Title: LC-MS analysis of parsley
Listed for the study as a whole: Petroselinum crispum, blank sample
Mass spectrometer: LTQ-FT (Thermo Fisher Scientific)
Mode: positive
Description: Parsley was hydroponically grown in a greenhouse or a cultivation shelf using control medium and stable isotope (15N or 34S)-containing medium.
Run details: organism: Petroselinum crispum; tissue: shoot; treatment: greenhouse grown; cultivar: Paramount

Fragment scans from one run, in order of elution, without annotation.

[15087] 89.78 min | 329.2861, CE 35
VS, > 60 % | 311.259
S, 25–60 % | 253.021
M, 5–25 % | 174.872,251.045,255.042,269.699,283.174,297.199
W, ≤ 5 % | 99.068,137.017,176.902,185.119,187.193,214.902,225.149,229.143,293.358,301.280

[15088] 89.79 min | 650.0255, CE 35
VS, > 60 % | 631.364
S, 25–60 % | 459.438,475.231,532.366,593.295,603.035
M, 5–25 % | 261.325,308.183,363.377,375.240,376.892,473.045,481.330,499.510,564.200,591.620,594.616,632.369

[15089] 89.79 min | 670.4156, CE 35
VS, > 60 % | 473.341
S, 25–60 % | 634.600,652.193
M, 5–25 % | 410.437,444.404,461.210,463.539,466.406,468.460,475.570,484.570,510.180,540.557,559.447,617.650,626.587,637.407,653.078

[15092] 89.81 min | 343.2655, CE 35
VS, > 60 % | 325.200
M, 5–25 % | 307.315
W, ≤ 5 % | 108.991,175.024,249.185,255.141,269.307,283.257,301.320

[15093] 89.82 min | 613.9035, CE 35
VS, > 60 % | 595.357
S, 25–60 % | 309.357,311.350,337.328,497.080,511.022,596.244
M, 5–25 % | 191.048,221.070,339.363,441.230,487.434,539.058,567.161,577.552,578.302,581.593,585.414

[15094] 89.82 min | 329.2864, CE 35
VS, > 60 % | 311.247
M, 5–25 % | 130.900,174.885,182.897,250.972,252.898,255.159,297.315
W, ≤ 5 % | 128.982,167.210,181.177,205.225,215.077,229.100,269.084,298.265,301.130,312.291

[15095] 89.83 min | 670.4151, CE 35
VS, > 60 % | 473.358
S, 25–60 % | 491.497,652.297
M, 5–25 % | 238.954,249.049,266.209,287.040,313.288,335.396,426.336,435.320,436.223,507.674,526.417,529.483,610.592,621.196,635.043

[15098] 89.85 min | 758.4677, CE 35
VS, > 60 % | 462.333
S, 25–60 % | 461.224,530.213
M, 5–25 % | 249.000,278.961,308.244,405.413,444.207,480.404,492.294,504.004,511.387,547.746,548.554,593.585,606.442,699.905,741.348

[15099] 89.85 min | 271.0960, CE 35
VS, > 60 % | 203.087
M, 5–25 % | 152.962
W, ≤ 5 % | 253.165

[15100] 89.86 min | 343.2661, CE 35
VS, > 60 % | 325.178
M, 5–25 % | 307.252
W, ≤ 5 % | 109.081,187.047,247.168,297.118

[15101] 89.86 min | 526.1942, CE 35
VS, > 60 % | 507.515
S, 25–60 % | 508.489
M, 5–25 % | 170.983,185.056,310.351,349.311,351.127,363.317,365.209,378.412,394.165,435.225,451.279,453.516,463.935,495.383,503.383,509.366

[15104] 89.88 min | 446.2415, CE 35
VS, > 60 % | 429.315
S, 25–60 % | 389.332
M, 5–25 % | 203.196,211.026,271.236,275.258,299.297,329.147,338.973,340.047,373.095,381.283,396.007,400.487,403.288,415.315,419.504,431.131

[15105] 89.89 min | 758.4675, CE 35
VS, > 60 % | 462.458,530.428
S, 25–60 % | 461.479,741.688
M, 5–25 % | 281.031,307.270,466.255,494.331,509.311,529.311,545.295,547.250,548.298,559.390,597.478,606.539,671.446,723.809

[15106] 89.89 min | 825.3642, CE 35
VS, > 60 % | 270.968,693.199
W, ≤ 5 % | 403.288,675.047

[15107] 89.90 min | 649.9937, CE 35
VS, > 60 % | 631.381
S, 25–60 % | 593.502,632.480
M, 5–25 % | 261.190,271.081,315.236,421.493,461.420,489.581,519.362,546.715,561.552,575.202,586.100,589.564,591.436,592.455,603.408

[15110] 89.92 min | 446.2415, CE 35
VS, > 60 % | 429.197,430.422
S, 25–60 % | 355.302,389.257
M, 5–25 % | 167.978,234.913,281.155,299.187,335.385,339.050,339.804,341.156,349.432,367.359,385.467,401.692,412.120,431.222

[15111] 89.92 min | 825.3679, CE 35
VS, > 60 % | 271.066,693.145
M, 5–25 % | 807.411
W, ≤ 5 % | 313.109,369.408,379.038,387.446,675.512,789.640

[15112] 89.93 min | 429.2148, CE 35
VS, > 60 % | 341.024,383.421,410.492,411.398
S, 25–60 % | 297.167,327.291,337.178,345.099,355.321
M, 5–25 % | 197.034,206.870,227.177,313.337,315.084,365.189,371.247,397.185,420.410

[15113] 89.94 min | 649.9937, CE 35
VS, > 60 % | 519.429,631.513
S, 25–60 % | 371.430,546.715,575.478,589.432,591.307,592.501
M, 5–25 % | 245.124,271.002,298.901,341.337,403.169,407.242,537.498,588.520,593.343,603.246

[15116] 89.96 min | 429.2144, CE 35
VS, > 60 % | 411.274
S, 25–60 % | 253.123,341.117,383.397,410.438
M, 5–25 % | 207.133,239.114,311.155,313.150,336.239,337.395,339.249,365.395,371.260,382.249,393.321,397.343,401.126

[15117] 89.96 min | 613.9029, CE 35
VS, > 60 % | 595.493
S, 25–60 % | 427.256,596.529
M, 5–25 % | 271.143,309.296,311.296,336.330,341.063,349.039,360.676,370.227,381.340,445.190,481.241,483.389,539.350,567.220,577.402

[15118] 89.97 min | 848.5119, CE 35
VS, > 60 % | 831.325
M, 5–25 % | 373.083,592.268,593.409,655.337,727.152,830.631
W, ≤ 5 % | 265.069,268.984,313.079,327.358,353.237,357.212,391.122,400.788,416.726,463.396,787.338

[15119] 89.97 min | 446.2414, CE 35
VS, > 60 % | 430.238
S, 25–60 % | 356.405,402.341,403.181
M, 5–25 % | 313.364,325.189,332.246,336.355,341.842,357.325,386.359,389.468,390.186,399.240,412.312,421.324,431.142,438.461

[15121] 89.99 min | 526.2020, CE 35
VS, > 60 % | 507.352,508.456
S, 25–60 % | 480.274
M, 5–25 % | 183.960,185.975,199.231,247.149,255.185,327.221,329.394,368.226,378.414,411.308,417.287,434.517,454.461,467.239,505.557

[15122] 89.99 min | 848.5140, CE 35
VS, > 60 % | 831.257
M, 5–25 % | 373.136,401.063,727.336,787.194
W, ≤ 5 % | 269.236,375.284,419.320,441.260,472.246,504.960,591.398,593.314,696.331,725.318,743.379,760.621,788.788

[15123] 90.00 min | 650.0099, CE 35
VS, > 60 % | 631.394
S, 25–60 % | 519.426,593.259,613.519
M, 5–25 % | 271.072,427.522,462.440,518.191,536.224,537.567,560.793,589.436,591.130,594.134,605.259,617.578,618.794,632.602

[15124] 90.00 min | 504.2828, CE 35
VS, > 60 % | 397.189,486.681
S, 25–60 % | 445.407,469.038
M, 5–25 % | 163.129,207.263,251.168,310.087,312.151,320.207,392.179,412.476,449.333,451.926,468.346,486.042,487.546,490.218

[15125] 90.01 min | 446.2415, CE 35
VS, > 60 % | 429.911,430.905
S, 25–60 % | 390.266
M, 5–25 % | 232.090,239.147,337.411,338.731,339.376,343.191,349.157,351.276,367.325,371.054,388.177,389.286,402.241,413.186,418.371

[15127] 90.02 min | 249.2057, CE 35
VS, > 60 % | 173.038
S, 25–60 % | 114.907
M, 5–25 % | 100.950,116.898,230.986
W, ≤ 5 % | 122.085,123.144,133.072,175.120,207.036

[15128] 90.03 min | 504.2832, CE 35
VS, > 60 % | 397.153,468.809,486.446
S, 25–60 % | 445.344,487.188
M, 5–25 % | 149.150,312.299,326.052,370.126,390.326,395.303,400.203,406.334,412.464,458.144,460.546,469.721,474.361
